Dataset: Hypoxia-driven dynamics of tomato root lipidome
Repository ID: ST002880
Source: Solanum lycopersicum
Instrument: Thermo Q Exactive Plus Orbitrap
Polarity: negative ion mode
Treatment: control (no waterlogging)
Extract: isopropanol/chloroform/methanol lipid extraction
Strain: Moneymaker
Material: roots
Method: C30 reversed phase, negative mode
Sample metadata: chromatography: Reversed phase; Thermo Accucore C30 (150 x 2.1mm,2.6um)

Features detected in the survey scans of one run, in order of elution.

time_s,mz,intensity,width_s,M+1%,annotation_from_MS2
1441,115.9194,8.3e6,24,0,
1441,144.9223,4.6e6,23,-,
1441,132.9222,2.7e6,24,-,
1441,212.9104,1.3e6,21,-,
1441,226.9781,9.2e5,19,6,
1443,116.9272,5.4e6,24,-,
1443,116.9196,9.9e5,24,-,
1443,145.9225,5.4e5,23,10,
1452,871.6673,1.0e6,8,53,
1454,857.6515,1.5e6,8,56,
1456,845.6516,6.1e5,9,55,
1460,132.9222,1.5e6,6,-,
1462,113.9876,6.2e5,10,-,
1462,116.9195,5.8e5,7,9,
1465,158.9745,6.1e6,25,3,
1465,115.9194,5.7e6,25,-,
1465,100.9322,1.4e6,21,-,
1467,144.9223,2.8e6,24,-,
1467,132.9222,1.8e6,11,-,
1467,159.9746,7.1e5,25,-,
1467,212.9104,6.7e5,24,-,
1467,116.9195,6.3e5,18,9,
1473,840.6490,2.3e6,8,52,PE 43:2; C48H92NO8P [M-H]-
1478,116.9272,3.8e6,25,-,
1478,339.2330,1.9e6,25,26,
1478,132.9222,1.8e6,8,-,
1485,859.6669,2.4e6,6,56,
1485,871.6671,5.7e5,15,56,
1497,248.9603,5.6e5,13,-,
1498,100.9322,1.4e6,11,-,
1498,212.9103,9.9e5,15,-,
1500,115.9193,5.5e6,21,0,
1500,116.9271,3.8e6,21,-,
1500,144.9223,3.0e6,19,-,
1500,132.9222,1.8e6,21,-,
1500,226.9781,9.4e5,15,5,
1500,149.9358,8.3e5,884,-,
1500,116.9195,6.5e5,19,-,
1501,158.9744,6.0e6,23,-,
1501,159.9746,6.9e5,23,-,
1512,854.6645,2.7e6,7,54,PE 44:2; C49H94NO8P [M-H]-
1512,873.6825,6.6e5,7,52,
1520,132.9222,1.8e6,21,-,
1520,100.9322,1.4e6,11,-,
1521,113.9875,8.0e5,326,-,
1521,116.9195,6.3e5,13,-,
1529,100.9322,1.3e6,11,-,
1531,226.9781,1.0e6,21,6,
1531,212.9103,9.6e5,22,-,
1531,248.9603,6.7e5,10,5,
1531,116.9195,6.1e5,28,8,
1546,100.9321,1.1e6,8,-,
1549,116.9271,3.3e6,63,-,
1549,132.9222,1.5e6,21,-,
1554,248.9603,1.9e6,6,5,
1562,100.9322,1.2e6,11,-,
1563,132.9222,1.4e6,24,-,
1576,100.9321,1.1e6,8,-,
1583,132.9222,1.3e6,16,-,
1589,248.9602,7.0e6,6,4,
1589,551.1987,8.2e5,10,29,
1589,197.9625,7.8e5,6,-,
1589,222.8777,6.1e5,55,-,
1597,100.9322,1.0e6,7,-,
1599,132.9222,1.2e6,10,-,
1614,116.9271,2.9e6,49,-,
1615,132.9222,1.2e6,13,-,
1622,248.9602,6.0e6,10,4,
1622,132.9222,1.1e6,13,-,
1622,551.1987,7.3e5,10,29,
1622,197.9625,7.0e5,10,-,
1627,941.7451,1.1e6,8,61,
1645,132.9222,1.1e6,23,-,
1645,100.9321,8.5e5,23,-,
1664,132.9222,9.7e5,13,-,
1667,969.7763,9.1e5,8,68,
1682,100.9321,7.2e5,16,-,
1690,971.7919,5.9e5,7,60,
1693,132.9222,9.6e5,15,-,
1693,100.9322,7.4e5,31,-,
1711,132.9222,9.2e5,13,-,
1714,116.9271,2.7e6,70,-,
1719,132.9222,9.7e5,16,-,
1719,100.9321,6.9e5,8,-,
1729,100.9321,6.8e5,32,-,
1732,271.0160,8.5e5,611,-,
1734,132.9222,8.9e5,15,-,
1747,195.0243,5.7e5,102,4,
1749,248.9602,1.4e7,112,4,
1749,197.9625,1.6e6,71,3,
1749,132.9221,8.0e5,6,-,
1749,154.9726,5.6e5,101,-,
1753,132.9222,7.7e5,16,-,
1755,100.9321,5.8e5,21,-,
1771,116.9271,2.0e6,133,-,
1771,132.9222,7.5e5,65,-,
1796,340.2363,1.2e6,415,-,
1800,383.2593,1.1e6,504,-,C25H35O3-
1800,212.8490,7.1e5,191,-,
1805,370.2218,2.7e6,371,-,
1818,339.2329,4.7e6,516,-,
1823,369.2183,1.1e7,519,-,C22H29N2O3-
1825,415.2240,8.3e5,301,-,
1831,197.8073,5.6e6,115,3,
1833,195.8102,4.4e6,113,-,
1833,201.8014,5.8e5,117,-,
1852,275.8241,6.8e5,151,-,
1854,273.8273,7.2e5,151,-,
1857,132.9222,6.5e5,57,-,
1875,226.9781,3.1e6,611,-,
1883,112.9842,3.9e7,414,-,
1894,132.9222,6.2e5,8,-,
1914,116.9271,1.7e6,107,-,
2013,116.9271,1.3e6,6,-,
2029,116.9271,1.3e6,118,-,
2052,112.9842,4.4e7,187,-,
2095,112.9842,4.3e7,19,-,
2144,112.9842,4.3e7,42,-,
2146,158.9744,1.6e6,88,-,
2152,116.9271,1.2e6,29,-,
2178,437.2058,1.0e6,469,27,
2181,116.9271,1.2e6,31,-,
2193,112.9842,4.5e7,62,-,
2227,116.9271,1.2e6,99,-,
2253,552.2021,7.0e5,365,-,
2258,551.1987,2.3e6,388,-,
2269,112.9842,4.4e7,89,-,
2300,231.9313,1.4e6,10,-,
2301,113.9875,1.1e6,495,-,
2301,112.9810,8.0e5,6,-,
2301,235.9258,6.1e5,465,-,
2303,236.9299,9.2e5,203,3,
2303,233.9303,6.9e5,110,-,
2303,234.9291,6.9e5,71,-,
2303,116.9194,5.5e5,5,-,
2305,180.9722,2.1e6,8,4,
2305,128.9583,1.1e6,8,-,
2305,316.9479,1.0e6,5,-,
2306,113.9248,1.0e6,6,-,
2308,114.9327,1.1e6,5,-,
2310,222.8777,2.5e6,11,-,
2310,117.9350,1.8e6,43,-,
2310,219.8782,1.4e6,13,-,
2310,216.8791,1.4e6,14,-,
2310,221.8783,1.0e6,13,-,
2310,190.8876,9.8e5,13,-,
2310,224.8798,9.1e5,14,-,
2310,100.9245,8.4e5,8,9,
2310,162.8924,7.4e5,16,-,
2310,188.8869,6.9e5,11,-,
2310,187.8880,6.6e5,13,6,
2310,184.8890,6.2e5,13,-,
2311,220.8770,1.6e6,14,-,
2311,218.8774,8.0e5,13,-,
2311,336.8556,7.6e5,13,18,
2316,100.9322,6.9e6,14,-,
2317,146.9221,8.1e5,30,4,
2317,130.9277,5.5e5,6,-,
2319,113.9249,1.5e6,13,-,
2321,117.9177,9.5e5,24,-,
2322,160.9173,8.1e5,40,-,
2324,144.9222,2.1e7,45,-,
2324,100.9322,7.3e6,16,-,
2324,113.9249,1.6e6,35,-,
2324,133.9223,1.2e6,29,-,
2324,114.9327,1.1e6,25,-,
2324,147.9200,6.2e5,17,-,
2325,130.9277,5.8e5,27,-,
2327,101.9323,1.0e6,27,-,
2329,217.8534,7.6e5,70,6,
2330,216.8533,3.4e6,68,-,
2335,133.9223,1.1e6,6,-,
2341,146.9219,7.4e5,10,-,
2348,133.9223,1.0e6,21,-,
2352,144.9222,1.8e7,6,-,
2352,146.9220,6.1e5,16,-,
2354,100.9245,5.4e5,24,-,
2359,144.9222,1.7e7,16,-,
2359,113.9249,1.3e6,13,-,
2360,117.9177,7.6e5,13,-,
2362,133.9223,9.6e5,38,-,
2367,100.9321,5.8e6,10,-,
2375,112.9842,8.0e6,32,-,
2379,100.9321,5.9e6,20,-,
2381,146.9221,5.6e5,46,-,
2383,117.9177,8.4e5,19,-,
2387,113.9249,1.3e6,50,-,
2394,117.9177,7.4e5,27,-,
2405,133.9223,9.2e5,21,-,
2423,133.9223,8.5e5,12,-,
2429,117.9177,7.6e5,20,-,
2444,113.9249,1.3e6,42,-,
2444,117.9177,6.8e5,15,-,
2446,133.9223,8.8e5,27,-,
